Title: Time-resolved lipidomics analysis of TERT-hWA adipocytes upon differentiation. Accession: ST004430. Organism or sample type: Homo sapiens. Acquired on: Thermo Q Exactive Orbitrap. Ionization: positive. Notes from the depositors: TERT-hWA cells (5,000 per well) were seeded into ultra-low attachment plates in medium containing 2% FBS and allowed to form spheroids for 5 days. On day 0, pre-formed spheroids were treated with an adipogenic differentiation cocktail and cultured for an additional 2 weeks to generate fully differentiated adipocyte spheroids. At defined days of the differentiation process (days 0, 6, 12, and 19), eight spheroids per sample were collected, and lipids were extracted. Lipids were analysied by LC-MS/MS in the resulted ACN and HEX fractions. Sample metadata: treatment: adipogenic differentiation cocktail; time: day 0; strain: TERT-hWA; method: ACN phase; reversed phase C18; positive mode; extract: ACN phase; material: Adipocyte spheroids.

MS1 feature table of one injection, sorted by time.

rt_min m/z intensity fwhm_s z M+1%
10.57 492.4422 1.3e5 16 - -
10.57 490.4260 9.6e4 17 - -
10.57 753.7448 9.1e4 27 - -
10.57 739.2281 7.1e4 25 - -
10.57 912.0696 6.3e4 14 - -
10.57 377.3267 5.1e4 156 - -
10.57 422.3842 4.5e4 27 - -
10.57 260.1496 4.3e4 281 - -
10.57 273.1389 4.1e4 294 - -
10.57 360.2380 4.1e4 19 - -
10.62 766.5369 1.6e5 16 - -
10.62 742.5367 9.4e4 38 - -
10.62 1048.5496 9.1e4 22 - -
10.62 319.2243 4.4e4 43 - -
10.62 309.1309 4.1e4 46 - -
10.62 891.5119 4.1e4 16 - -
10.62 381.1886 3.9e4 38 - -
10.66 755.5295 1.1e5 14 - -
10.66 710.5604 1.1e5 11 - -
10.66 553.4225 8.1e4 38 - -
10.66 734.2174 6.1e4 19 - -
10.66 576.4997 5.7e4 32 - -
10.66 258.1704 5.4e4 155 - -
10.66 322.2228 5.2e4 568 - -
10.71 393.2880 7.6e4 84 - -
10.71 560.4233 5.9e4 11 - -
10.71 290.1598 5.4e4 43 - -
10.71 546.3436 4.9e4 249 - -
10.71 323.1468 4.4e4 254 - -
10.76 453.3259 1.2e5 1899 - -
10.76 746.5060 1.1e5 14 - -
10.76 798.5994 7.8e4 25 - -
10.76 686.5553 6.0e4 49 - -
10.76 772.5258 6.0e4 14 - -
10.76 572.4884 5.6e4 16 - -
10.80 824.5219 1.6e5 14 - -
10.80 812.5410 1.4e5 22 1 54
10.80 796.5263 1.1e5 14 - -
10.80 777.5676 9.3e4 14 - -
10.80 253.2162 4.8e4 252 - -
10.85 721.5072 1.4e5 14 - -
10.85 708.4598 1.4e5 11 - -
10.85 767.6271 6.6e4 22 - -
10.85 553.1984 5.4e4 155 - -
10.85 719.8536 4.6e4 30 - -
10.89 580.4943 7.9e4 19 - -
10.89 489.3943 6.5e4 19 - -
10.89 270.3156 5.4e4 16 - -
10.89 541.4509 4.6e4 30 - -
10.94 768.5895 1.4e5 35 1 53
10.94 585.4495 1.0e5 19 - -
10.94 668.6194 8.3e4 24 - -
10.94 608.5253 7.7e4 24 - -
10.94 794.5679 6.5e4 16 - -
10.98 670.1522 6.4e4 11 - -
11.03 455.3142 4.1e4 53 - -
11.07 381.1889 4.1e4 11 - -
11.12 513.3717 5.3e4 61 - -
11.12 400.8282 3.8e4 14 - -
11.21 551.2191 1.1e5 13 - -
11.21 518.5156 7.4e4 19 - -
11.21 576.5568 5.3e4 11 - -
11.21 702.5365 4.1e4 13 - -
11.21 389.3466 4.1e4 29 - -
11.21 322.2956 3.6e4 29 - -
11.21 294.2643 3.3e4 42 - -
11.25 560.4720 1.2e5 13 - -
11.25 718.5739 6.0e4 32 - -
11.25 627.2174 4.1e4 30 - -
11.25 316.2486 4.0e4 61 - -
11.25 360.3112 3.9e4 59 - -
11.25 415.1860 3.5e4 45 - -
11.30 876.5703 8.6e4 29 1 56
11.30 760.5149 7.7e4 29 - -
11.30 553.3700 6.7e4 11 - -
11.30 309.2837 3.9e4 53 - -
11.30 336.2384 3.5e4 40 - -
11.34 766.5367 8.2e4 13 - -
11.34 443.3349 3.4e4 29 - -
11.38 918.5445 4.4e4 19 - -
11.38 309.1677 4.4e4 45 - -
11.43 832.5842 1.3e5 26 1 45
11.43 760.5291 6.5e4 29 - -
11.43 431.2386 3.6e4 37 - -
11.47 756.5528 1.6e5 37 1 46
11.47 738.5451 1.1e5 13 - -
11.47 373.1396 4.6e4 165 - -
11.52 790.5323 9.3e4 11 - -
11.52 794.5703 8.3e4 13 - -
11.52 750.5603 6.2e4 53 - -
11.52 377.3270 4.2e4 42 - -
11.52 302.2330 3.7e4 48 - -
11.52 373.0699 3.5e4 53 - -
11.52 311.1845 3.5e4 48 - -
11.56 273.1390 4.1e4 59 - -
11.56 281.1365 3.5e4 18 - -
11.65 738.6246 6.9e4 13 - -
11.65 406.3294 3.2e4 19 - -
11.65 392.3738 3.2e4 18 - -
11.69 366.2643 3.4e4 29 - -
11.74 450.3218 3.5e4 24 - -
11.78 776.5604 9.0e4 13 - -
11.82 494.8303 8.0e4 366 - -
11.82 562.8181 5.9e4 318 - -
11.82 400.2335 4.0e4 53 - -
11.87 776.8058 4.3e4 16 - -
11.87 346.0322 3.8e4 26 - -
11.87 470.8125 3.5e4 18 - -
11.91 610.6254 1.6e5 18 1 39
11.91 596.6099 9.0e4 16 - -
11.91 949.7947 8.5e4 18 - -
11.91 427.2461 4.1e4 32 - -
11.91 367.1733 3.5e4 45 - -
11.91 332.0060 3.5e4 42 - -
11.91 489.8764 3.2e4 13 - -
11.96 330.1703 5.2e4 98 - -
11.96 286.2743 4.0e4 85 - -
11.96 536.8039 3.5e4 29 - -
12.00 712.2349 1.5e5 11 1 64
12.00 532.5312 7.9e4 21 - -
12.00 342.3006 4.4e4 48 - -
12.00 468.8907 4.0e4 39 - -
12.00 627.2171 3.9e4 32 - -
12.00 327.3818 3.9e4 63 - -
12.00 276.8788 3.7e4 47 - -
12.00 820.7784 3.6e4 29 - -
12.00 402.8250 3.6e4 42 - -
12.04 800.6172 1.1e5 40 1 51
12.04 684.2656 7.9e4 11 - -
12.04 708.8207 5.1e4 240 - -
12.04 284.1861 4.5e4 240 - -
12.09 770.5702 1.1e5 16 1 48
12.09 271.0331 7.6e4 769 - -
12.09 733.6229 6.3e4 26 - -
12.09 640.8347 6.3e4 329 - -
12.09 389.3464 4.1e4 61 - -
12.09 421.8892 3.9e4 37 - -
12.09 260.1940 3.6e4 39 - -
12.13 733.5583 5.0e4 21 - -
12.13 359.2542 4.9e4 253 - -
12.13 316.1756 4.4e4 157 - -
12.13 336.2383 4.0e4 88 - -
12.13 787.8417 4.0e4 26 - -
12.13 408.3110 3.9e4 90 - -
12.17 462.1471 6.5e4 171 - -
12.17 557.4459 4.8e4 195 - -
12.17 794.6068 4.4e4 26 - -
12.17 366.2643 3.9e4 37 - -
12.22 778.5753 1.4e5 13 1 60
12.22 774.5460 1.1e5 13 - -
12.22 744.5909 1.0e5 37 1 55
12.22 474.4890 6.2e4 16 - -
12.22 406.2445 3.2e4 24 - -
12.26 748.5860 1.5e5 61 1 48
12.26 724.4899 1.1e5 13 - -
12.26 273.1390 4.1e4 136 - -
12.26 415.1860 4.0e4 51 - -
12.31 804.1378 4.3e4 13 - -
12.31 360.3111 4.2e4 35 - -
12.31 283.1756 3.4e4 29 - -
12.35 641.5126 1.0e5 13 - -
12.35 636.5571 6.9e4 13 - -
12.35 343.1733 3.9e4 131 - -
12.35 255.1211 3.6e4 27 - -
12.35 309.2839 3.5e4 37 - -
12.39 630.8056 4.8e4 245 - -
12.44 796.5850 7.7e4 29 - -
12.44 718.5754 7.0e4 40 - -
12.44 776.8073 4.4e4 24 - -
12.44 803.5443 3.7e4 11 - -
12.48 326.2689 3.8e4 56 - -
12.53 604.7912 4.6e4 27 - -
12.53 796.6216 4.4e4 38 - -
12.53 427.2462 3.7e4 43 - -
12.53 536.8037 3.7e4 56 - -
12.57 570.4376 3.4e4 13 - -
12.62 305.2454 4.0e4 32 - -
12.66 406.3297 3.2e4 13 - -
12.71 814.6328 1.5e5 54 1 56
12.71 720.5908 8.7e4 46 - -
12.71 316.2487 4.0e4 59 - -
12.71 450.3216 4.0e4 19 - -
12.71 332.0059 3.7e4 21 - -
12.75 546.5469 3.7e4 13 - -
12.75 330.2642 3.1e4 30 - -
12.80 811.6693 1.4e5 43 - -
12.80 982.2590 1.0e5 13 1 84
12.80 610.5410 8.0e4 16 - -
12.80 281.1364 4.3e4 58 - -
12.84 588.5340 5.2e4 11 - -
12.84 309.1677 3.9e4 48 - -
12.84 328.2485 3.8e4 43 - -
12.84 261.1313 3.4e4 19 - -
12.89 297.1313 4.1e4 98 - -
12.89 252.1810 3.6e4 22 - -
12.89 721.5944 3.6e4 32 - -
12.89 293.2104 3.2e4 32 - -
12.93 768.5534 8.7e4 19 - -
12.93 812.6725 7.1e4 46 - -
12.93 488.5042 6.9e4 24 - -
